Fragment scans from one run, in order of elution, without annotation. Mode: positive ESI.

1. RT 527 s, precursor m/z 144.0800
Main peaks at m/z 98.075,99.119,101.079,112.048,126.117,127.104.
Other peaks at m/z 58.053,83.027,85.106,102.060,111.052,128.131.

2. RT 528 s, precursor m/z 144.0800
Main peaks at m/z 84.087,116.137,117.061,126.140,127.024.
Other peaks at m/z 85.117,88.112,101.023,102.099,111.075.

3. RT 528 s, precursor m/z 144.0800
Main peaks at m/z 84.071,99.095,112.050,117.089,127.047.
Other peaks at m/z 88.124,101.045,102.069,112.999,114.039.

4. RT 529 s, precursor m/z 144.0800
Main peaks at m/z 112.123,117.135.

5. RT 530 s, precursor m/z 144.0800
Main peaks at m/z 98.136,117.111,127.103.
Other peaks at m/z 84.111,112.081,115.131,116.129.

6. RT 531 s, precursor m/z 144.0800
Main peaks at m/z 117.154,127.070.
Other peaks at m/z 102.077,118.155,126.056.

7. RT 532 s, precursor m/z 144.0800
Main peaks at m/z 99.066,112.071,127.085.
Other peaks at m/z 101.019,102.129,115.993,126.129,127.905.

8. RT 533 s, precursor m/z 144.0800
Main peaks at m/z 98.073,99.106,117.151,127.112.
Other peaks at m/z 102.097,115.135,116.113.

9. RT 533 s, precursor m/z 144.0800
Main peaks at m/z 99.045,117.076,126.949.
Other peaks at m/z 85.095,88.089,101.081,102.090,113.079,118.105,127.883.

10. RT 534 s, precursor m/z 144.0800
Main peaks at m/z 99.102,112.123,117.074,126.149,127.104.
Other peaks at m/z 88.071,95.018,113.151.

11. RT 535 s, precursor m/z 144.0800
Main peaks at m/z 99.102,112.150,115.943,117.147,127.044.
Other peaks at m/z 101.054,102.060,126.088.

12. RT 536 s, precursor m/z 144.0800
Main peaks at m/z 99.122,112.087,117.119,126.113,127.091.
Other peaks at m/z 116.119.

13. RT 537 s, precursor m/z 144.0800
Main peaks at m/z 98.082,99.070,112.103,127.052.
Other peaks at m/z 85.045,114.976,116.105,117.143,125.876.

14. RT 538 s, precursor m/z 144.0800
Main peaks at m/z 127.063.
Other peaks at m/z 85.086,101.095,102.080,116.149,117.073,126.146.

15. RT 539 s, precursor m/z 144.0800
Main peaks at m/z 99.087,112.130,127.069.
Other peaks at m/z 85.049,101.015,113.068,126.095.

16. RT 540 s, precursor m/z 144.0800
Main peaks at m/z 99.139,112.130,126.143,127.072.
Other peaks at m/z 85.023,88.106,100.106,101.084,102.129,109.151,111.009,117.078.

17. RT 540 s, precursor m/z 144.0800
Main peaks at m/z 98.131,98.993,112.058,127.060.
Other peaks at m/z 60.058,85.030,88.074,101.107,102.048,116.140,117.110,126.170,128.109.

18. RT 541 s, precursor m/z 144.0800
Main peaks at m/z 98.086,99.069,112.131,127.050.
Other peaks at m/z 101.079,102.125,111.145,113.081,115.065,117.083,126.108.

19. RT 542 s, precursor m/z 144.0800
Main peaks at m/z 98.137,99.085,112.111,127.086.
Other peaks at m/z 85.055,101.063,102.102,113.154,115.046,126.156.

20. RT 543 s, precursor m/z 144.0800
Main peaks at m/z 98.127,99.016,112.071,127.020.
Other peaks at m/z 85.090,101.029,102.122,111.079,113.035,116.117,117.138,126.086.

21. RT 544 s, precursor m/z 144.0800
Main peaks at m/z 98.066,99.065,112.072,127.073.
Other peaks at m/z 84.102,85.014,88.107,113.034,126.149.

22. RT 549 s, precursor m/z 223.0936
Main peaks at m/z 165.152,178.142,190.966,205.017.
Other peaks at m/z 149.103,151.033,163.193,166.188,167.118,177.102,179.089,180.160,181.105,187.163,190.052,191.971,193.112,194.133,195.101,204.188,206.851,209.065,223.090.

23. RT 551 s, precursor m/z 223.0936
Main peaks at m/z 163.190,165.126,177.053,178.116,179.139,190.962,195.106,204.079,205.020.
Other peaks at m/z 135.073,149.150,151.091,166.156,167.192,180.233,181.227,187.197,190.083,207.012,208.058,209.010.

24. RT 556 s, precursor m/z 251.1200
Main peaks at m/z 219.024,223.029,233.111.
Other peaks at m/z 191.018,205.012,207.117,209.127.

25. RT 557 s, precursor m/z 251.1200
Main peaks at m/z 205.068,219.026,223.050,233.127.
Other peaks at m/z 147.111,191.027,207.114,209.099,217.133,237.162.

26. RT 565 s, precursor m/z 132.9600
Main peaks at m/z 89.032,101.050.
Other peaks at m/z 86.123,87.113,88.065,105.106.

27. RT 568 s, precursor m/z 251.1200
Main peaks at m/z 205.045,219.012,223.058.
Other peaks at m/z 147.147,190.930,207.083,209.008,233.149.

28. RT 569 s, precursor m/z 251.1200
Main peaks at m/z 205.020,218.995,222.993.
Other peaks at m/z 147.105,191.037,207.045,209.047,233.090.

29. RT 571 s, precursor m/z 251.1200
Main peaks at m/z 218.975,223.008.
Other peaks at m/z 147.129,190.985,205.019,207.050,209.100,233.133.

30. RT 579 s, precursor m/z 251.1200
Main peaks at m/z 219.018,223.023.
Other peaks at m/z 191.067,204.955,207.060,209.000,233.118.

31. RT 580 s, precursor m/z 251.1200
Main peaks at m/z 218.996,222.994.
Other peaks at m/z 190.978,204.978,207.033,209.030,233.100.

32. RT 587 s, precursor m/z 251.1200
Main peaks at m/z 223.023.
Other peaks at m/z 191.048,205.007,206.997,208.981,219.009,233.123.

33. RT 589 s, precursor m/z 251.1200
Main peaks at m/z 223.041.
Other peaks at m/z 191.036,205.021,207.068,209.047,219.032,233.148.

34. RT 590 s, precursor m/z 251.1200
Main peaks at m/z 219.027,222.996.
Other peaks at m/z 191.114,205.020,207.031,209.010,233.136.

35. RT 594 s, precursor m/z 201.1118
Main peaks at m/z 111.067,129.062,183.077.
Other peaks at m/z 101.084,147.147,155.144,157.012,168.989,170.992,173.063,184.042.

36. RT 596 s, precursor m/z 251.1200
Main peaks at m/z 223.029.
Other peaks at m/z 158.020,191.004,193.175,205.026,207.032,209.006,219.026,233.197.

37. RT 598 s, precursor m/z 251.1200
Main peaks at m/z 219.036,222.996.
Other peaks at m/z 130.126,158.070,190.977,193.110,205.009,207.031,209.096,233.171.

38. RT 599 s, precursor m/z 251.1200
Main peaks at m/z 219.038,223.028.
Other peaks at m/z 158.106,191.024,193.120,205.010,207.005,209.130,233.183.

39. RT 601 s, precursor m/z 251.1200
Main peaks at m/z 223.013.
Other peaks at m/z 158.021,190.984,193.036,204.966,207.016,209.083,219.030,233.170.

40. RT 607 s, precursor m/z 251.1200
Main peaks at m/z 223.010.
Other peaks at m/z 191.004,205.021,207.029,209.022,219.006,233.151.

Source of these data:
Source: Homo sapiens
Instrument: LTQ Orbitrap Velos (Thermo Scientific)
Material: maternal plasma
Project: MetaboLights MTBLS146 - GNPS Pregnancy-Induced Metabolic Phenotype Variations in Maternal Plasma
